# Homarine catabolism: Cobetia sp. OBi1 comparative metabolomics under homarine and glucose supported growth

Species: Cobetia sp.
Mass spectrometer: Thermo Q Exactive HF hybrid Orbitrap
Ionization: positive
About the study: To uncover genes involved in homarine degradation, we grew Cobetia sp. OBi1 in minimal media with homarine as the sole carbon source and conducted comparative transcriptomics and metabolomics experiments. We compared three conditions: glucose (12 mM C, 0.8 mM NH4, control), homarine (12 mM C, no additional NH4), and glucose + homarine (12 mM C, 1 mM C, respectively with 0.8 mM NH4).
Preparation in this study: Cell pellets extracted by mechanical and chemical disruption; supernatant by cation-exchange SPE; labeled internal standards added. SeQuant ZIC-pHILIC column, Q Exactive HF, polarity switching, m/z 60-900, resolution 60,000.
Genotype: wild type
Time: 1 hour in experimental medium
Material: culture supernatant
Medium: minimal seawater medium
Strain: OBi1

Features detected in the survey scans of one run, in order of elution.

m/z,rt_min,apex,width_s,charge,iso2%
136.062,9.57,3.5e4,10,-,-
238.108,9.57,3.3e4,11,-,-
164.092,9.57,3.1e4,14,-,-
355.935,9.57,2.5e4,44,-,-
128.107,9.57,2.2e4,31,-,-
166.087,9.57,2.1e4,4,-,-
257.153,9.57,2.1e4,12,-,-
151.062,9.59,5.0e4,16,-,-
219.048,9.59,3.2e4,12,-,-
159.031,9.59,2.9e4,21,-,-
352.260,9.59,2.4e4,20,-,-
87.064,9.59,2.0e4,7,-,-
256.166,9.59,2.0e4,5,-,-
130.061,9.59,1.8e4,31,-,-
203.053,9.61,2.4e4,6,-,-
288.944,9.61,1.8e4,18,-,-
160.108,9.62,3.2e4,14,-,-
141.984,9.62,2.9e4,33,-,-
123.081,9.62,2.5e4,11,-,-
112.096,9.62,2.5e4,57,-,-
129.077,9.62,2.1e4,24,-,-
100.040,9.62,2.0e4,29,-,-
85.040,9.62,1.9e4,21,-,-
294.207,9.62,1.9e4,13,-,-
278.066,9.64,5.4e4,52,-,-
414.120,9.64,3.4e4,17,-,-
84.082,9.64,2.8e4,31,-,-
129.139,9.64,2.2e4,42,-,-
136.076,9.64,1.9e4,11,-,-
182.082,9.64,1.9e4,11,-,-
216.096,9.65,3.0e4,16,-,-
213.160,9.65,2.6e4,53,-,-
352.910,9.65,2.1e4,16,-,-
375.157,9.65,1.9e4,61,-,-
251.224,9.65,1.7e4,7,-,-
74.061,9.67,1.2e5,324,-,-
166.059,9.67,4.0e4,97,-,-
230.140,9.67,2.7e4,52,-,-
371.327,9.67,2.2e4,29,-,-
144.066,9.67,1.7e4,7,-,-
